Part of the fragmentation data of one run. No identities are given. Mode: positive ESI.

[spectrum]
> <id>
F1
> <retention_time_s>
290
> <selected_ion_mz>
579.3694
205.0550: 12 | 206.0993: 11 | 217.1135: 13 | 280.9532: 11 | 353.2652: 100 | 354.2688: 32 | 354.3043: 11 | 355.2639: 11
440.6661: 11 | 569.2491: 11

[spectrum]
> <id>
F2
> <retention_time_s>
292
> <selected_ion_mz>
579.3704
67.0692: 7 | 99.0416: 8 | 230.9952: 13 | 232.9727: 7 | 249.0023: 7 | 251.2262: 8 | 279.2250: 7 | 353.2670: 100
354.2711: 43 | 355.2625: 9

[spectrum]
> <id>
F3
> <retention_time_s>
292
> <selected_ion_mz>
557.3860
239.2370: 40 | 240.2437: 18 | 241.2370: 10 | 257.2415: 12 | 313.2729: 100 | 314.2765: 32 | 331.2837: 80 | 332.2890: 11
357.1460: 13 | 465.2429: 9

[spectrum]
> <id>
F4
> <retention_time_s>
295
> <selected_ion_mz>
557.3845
137.1300: 6 | 190.9961: 12 | 239.2359: 63 | 240.2407: 10 | 257.2439: 10 | 258.2509: 7 | 313.2737: 100 | 314.2748: 26
331.2848: 68 | 332.2874: 19

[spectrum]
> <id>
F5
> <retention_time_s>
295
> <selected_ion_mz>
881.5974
235.0914: 9 | 321.9929: 9 | 371.2388: 9 | 595.2445: 100 | 596.2458: 27 | 597.2349: 15 | 601.2608: 24 | 613.2494: 17
614.2520: 10 | 679.1942: 12

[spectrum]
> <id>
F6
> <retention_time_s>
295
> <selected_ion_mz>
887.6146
258.9622: 10 | 308.0803: 8 | 353.2638: 9 | 357.1621: 9 | 411.1898: 8 | 597.2294: 8 | 601.2619: 100 | 602.2605: 28
603.2721: 16 | 752.7283: 8

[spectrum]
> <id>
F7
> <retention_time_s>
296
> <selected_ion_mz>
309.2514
148.0854: 9 | 149.0933: 100 | 150.0954: 8 | 166.0961: 25 | 195.0978: 14 | 207.0993: 8 | 208.1044: 7 | 268.2261: 6
291.1930: 20 | 292.2007: 7

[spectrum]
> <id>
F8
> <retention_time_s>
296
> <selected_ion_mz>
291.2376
65.0057: 40 | 142.1175: 40 | 153.0333: 56 | 156.1062: 67 | 160.1308: 100 | 181.0493: 43 | 190.0046: 45 | 211.0722: 43
266.9653: 57 | 277.1205: 61

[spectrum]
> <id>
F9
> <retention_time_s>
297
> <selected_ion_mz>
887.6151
211.0543: 7 | 357.1489: 12 | 381.1785: 8 | 435.3769: 8 | 547.5432: 8 | 600.2314: 11 | 601.2616: 100 | 602.2623: 53
603.2649: 11 | 604.2563: 11

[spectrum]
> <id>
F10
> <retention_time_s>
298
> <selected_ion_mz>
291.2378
142.1153: 63 | 156.1089: 45 | 160.1367: 100 | 161.1392: 56 | 183.0796: 78 | 210.1016: 47 | 221.0758: 60 | 268.1270: 54
283.1596: 52 | 289.1523: 55

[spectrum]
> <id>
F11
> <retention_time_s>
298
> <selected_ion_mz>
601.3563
212.9816: 79 | 270.9851: 81 | 311.2185: 100 | 332.3275: 94 | 343.0310: 78 | 353.1671: 86 | 389.2362: 84 | 475.3023: 92
491.7247: 94 | 525.3925: 81

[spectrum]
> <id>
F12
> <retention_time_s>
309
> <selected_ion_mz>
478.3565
188.1082: 30 | 351.1279: 86 | 369.1354: 34 | 388.1526: 41 | 392.1612: 100 | 393.1610: 43 | 411.1724: 34 | 419.1168: 33
430.1768: 30 | 475.7745: 32

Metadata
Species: Cyanobacteria
MS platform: maXis
Preparation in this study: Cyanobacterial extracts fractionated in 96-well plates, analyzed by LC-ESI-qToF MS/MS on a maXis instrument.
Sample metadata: method: LC-ESI-qToF MS/MS, maXis
Project: Cyanobacteria
